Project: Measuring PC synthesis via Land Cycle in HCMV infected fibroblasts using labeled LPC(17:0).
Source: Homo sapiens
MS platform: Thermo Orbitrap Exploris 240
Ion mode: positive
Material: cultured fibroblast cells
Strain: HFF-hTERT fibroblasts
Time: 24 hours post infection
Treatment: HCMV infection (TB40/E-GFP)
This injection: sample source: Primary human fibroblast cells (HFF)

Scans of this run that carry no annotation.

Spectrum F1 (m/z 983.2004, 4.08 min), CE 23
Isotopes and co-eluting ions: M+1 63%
983.2004 100

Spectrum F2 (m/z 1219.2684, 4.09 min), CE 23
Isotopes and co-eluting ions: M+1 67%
1219.2682 100
984.1949 2
983.2027 3
825.8261 1
792.1589 4
791.1577 8
691.2606 2
599.1122 2
538.3049 2
335.7846 1
213.0581 1
202.0772 5
192.9931 1

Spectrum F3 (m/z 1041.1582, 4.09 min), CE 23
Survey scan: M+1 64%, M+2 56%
984.2072 7
983.2004 100
792.1623 3
791.1600 9
446.3741 2
384.8361 2
247.7934 2
246.1886 2
235.1476 2
202.0779 8
113.1307 2

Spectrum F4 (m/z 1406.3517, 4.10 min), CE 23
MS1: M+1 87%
1390.3337 16
1389.3292 100
984.2015 7
983.2022 15
813.1996 7
793.1611 9
792.1651 13
791.1573 36
769.1756 10
621.1619 7
577.1342 14
471.2631 5
385.0916 17
378.9352 5
202.0775 21
193.0498 13

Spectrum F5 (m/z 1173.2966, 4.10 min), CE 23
1156.2695 100
1155.2675 17
983.1995 21
792.1647 13
791.1534 35
685.9134 7
614.3892 6
614.2247 6
599.1162 9
579.1418 11
578.1367 12
518.3036 8
461.0697 5
386.0945 11
385.0936 7
259.3048 6
214.2108 7
202.0774 28
194.0535 6
193.0503 16
151.1196 6

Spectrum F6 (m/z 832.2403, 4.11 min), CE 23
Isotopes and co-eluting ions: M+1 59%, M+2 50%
816.2180 18
790.4611 14
766.0197 17
597.1362 15
513.4677 14
490.4285 16
480.2711 14
458.1575 18
415.0391 16
358.3462 18
356.0717 51
355.0707 100
352.9775 15
350.0683 16
299.0630 30
281.0520 16
239.0956 24
221.0853 20
202.0778 67
198.0592 18
102.9727 16

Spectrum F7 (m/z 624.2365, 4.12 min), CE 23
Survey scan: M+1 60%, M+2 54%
618.6447 20
553.7663 24
257.7423 20
239.0953 26
221.0846 28
202.0778 100
130.9483 20
94.0650 20

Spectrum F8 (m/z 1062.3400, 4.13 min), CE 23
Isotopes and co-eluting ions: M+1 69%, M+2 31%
1044.9760 22
984.1954 28
983.2023 65
938.1950 25
934.9772 25
791.1595 80
585.4132 24
391.0558 22
202.0775 100

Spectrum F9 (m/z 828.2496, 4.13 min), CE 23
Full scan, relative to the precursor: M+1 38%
811.2214 100
775.3478 8
629.3320 9
419.8488 8
241.9950 9
235.1583 9
208.1586 9
202.0783 35
193.0504 17
180.0247 9
171.8755 9
167.8800 8
122.9587 8

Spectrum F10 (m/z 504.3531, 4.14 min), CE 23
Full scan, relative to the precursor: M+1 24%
461.1968 34
445.0602 25
422.7292 21
417.0343 27
383.1447 23
363.2817 37
300.0634 42
276.7787 20
203.0816 26
202.0780 100
130.8828 26
121.9840 20

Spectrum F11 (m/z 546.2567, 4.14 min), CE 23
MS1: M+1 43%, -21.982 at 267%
546.2562 100
529.3720 2
485.2036 3
403.2315 2
372.1598 1
327.7817 1
261.2561 1
202.0780 6
185.0770 2
184.0730 4
173.0623 1
167.9798 3
150.1750 1
124.0971 1

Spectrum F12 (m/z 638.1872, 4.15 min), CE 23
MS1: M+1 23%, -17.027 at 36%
621.1618 32
570.2569 76
419.8501 26
408.9609 23
314.7950 24
253.1937 27
202.0775 100
184.0734 40
159.0712 22
111.0750 21

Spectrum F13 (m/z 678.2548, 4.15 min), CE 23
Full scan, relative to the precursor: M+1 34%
661.4517 100
452.4218 47

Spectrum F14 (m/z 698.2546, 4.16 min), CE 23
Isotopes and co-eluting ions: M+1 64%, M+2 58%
681.1927 22
543.6787 22
369.1224 29
303.0998 18
295.1039 45
239.0944 39
202.0778 100
93.8859 22

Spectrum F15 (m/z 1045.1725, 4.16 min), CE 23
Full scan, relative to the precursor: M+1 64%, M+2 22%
1045.1709 100
1017.1722 10
985.2082 18
984.2062 6
983.2001 10
973.1472 7
806.6968 4
792.1618 4
791.1552 7
599.1188 3
336.3607 3
274.1220 3
265.0705 21
265.0548 4
217.2473 3
203.0825 4
202.0774 11
119.9314 4

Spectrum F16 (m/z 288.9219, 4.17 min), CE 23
259.8214 25
220.9345 84
202.0776 100
138.8226 21
135.8230 22
90.9767 79
78.9316 22
57.0334 27

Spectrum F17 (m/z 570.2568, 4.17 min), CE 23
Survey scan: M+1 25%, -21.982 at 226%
570.2564 100
509.2040 4
488.6992 2
445.8703 2
427.6661 2
257.1523 2
203.0826 2
202.0778 9
198.7727 2
196.1190 2
195.2284 2
184.0740 9
74.9991 2

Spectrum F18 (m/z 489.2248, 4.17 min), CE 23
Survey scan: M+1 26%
489.2249 100
476.3334 4
471.5233 4
395.4479 4
245.2458 4
239.0314 4
202.0775 17
122.0508 4
94.0961 4
80.9027 5
63.9591 4

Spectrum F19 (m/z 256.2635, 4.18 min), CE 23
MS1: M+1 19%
256.2633 100
202.0777 1

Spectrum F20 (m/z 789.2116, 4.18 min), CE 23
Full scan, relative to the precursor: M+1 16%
772.1849 100
771.1844 13
583.3006 4
553.0708 3
328.8955 3
318.3150 3
291.1359 3
237.0406 3
202.0776 15
195.0555 4
194.0532 10
193.0495 17

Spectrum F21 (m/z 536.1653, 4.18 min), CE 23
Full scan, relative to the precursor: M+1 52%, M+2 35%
503.1046 30
487.9250 28
415.0367 36
342.3243 29
299.0615 100
281.0513 45
266.7763 32
202.0779 95
193.8155 27
101.9858 26
83.9572 26

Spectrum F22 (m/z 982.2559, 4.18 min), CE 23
965.2302 100
964.2229 9
792.1570 7
628.3824 5
388.0988 6
387.0970 10
386.0956 12
311.3196 5
310.2238 5
217.0315 5
202.0775 14
193.0494 10
139.8513 5

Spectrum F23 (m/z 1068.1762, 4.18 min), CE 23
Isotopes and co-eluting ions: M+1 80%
1023.6860 2
984.1996 11
983.2007 100
959.9443 2
791.1582 6
599.1168 4
358.1477 3
237.0744 2
206.2087 2
202.0775 9
111.9719 2

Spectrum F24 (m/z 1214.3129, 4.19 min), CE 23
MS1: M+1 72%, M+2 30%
1198.2903 9
1197.2856 100
1176.2427 3
1175.2482 3
1153.2605 6
984.2029 9
983.2023 8
792.1659 5
791.1619 6
621.1618 12
577.1351 11
564.8469 2
480.0884 2
429.1196 6
385.0917 13
202.0780 10
193.0498 10
175.8231 2
174.9042 2

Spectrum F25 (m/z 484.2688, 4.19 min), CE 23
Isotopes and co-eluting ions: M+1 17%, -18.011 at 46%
484.2753 83
412.6559 20
337.7486 21
257.1568 23
257.1157 20
203.8535 21
202.0779 100
89.0598 24

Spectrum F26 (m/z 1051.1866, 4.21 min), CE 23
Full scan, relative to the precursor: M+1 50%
984.2092 7
983.3256 6
983.2010 100
983.0738 5
928.1744 3
923.4096 3
804.3788 3
791.1613 9
338.9256 4
319.7066 3
202.0784 10
160.1050 3
142.8930 3

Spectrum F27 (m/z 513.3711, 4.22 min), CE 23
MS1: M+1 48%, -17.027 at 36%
513.3718 20
495.3631 3
202.0778 11
184.0733 100
168.0549 3
72.9636 2

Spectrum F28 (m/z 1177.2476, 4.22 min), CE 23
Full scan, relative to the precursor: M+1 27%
1177.2527 100
1175.2362 29
1145.0052 15
1001.2895 15
984.2010 37
983.1964 65
791.1589 25
642.7845 13
627.1656 13
599.1098 14
453.5096 12
339.9490 13
202.0776 42
186.9099 13
131.9260 12
130.8517 14

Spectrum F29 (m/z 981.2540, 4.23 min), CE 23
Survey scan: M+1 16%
965.2307 2
964.2275 100
963.2263 4
388.1001 2
387.0970 7
386.0953 10
385.0915 9
202.0777 6
194.0535 4
193.0497 10

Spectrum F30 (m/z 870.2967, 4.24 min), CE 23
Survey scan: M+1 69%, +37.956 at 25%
786.6119 10
771.5284 9
594.1008 8
592.2237 8
580.6221 8
251.8501 9
210.8356 10
202.0777 43
141.9186 8
141.1149 9
107.1053 8
102.1277 100
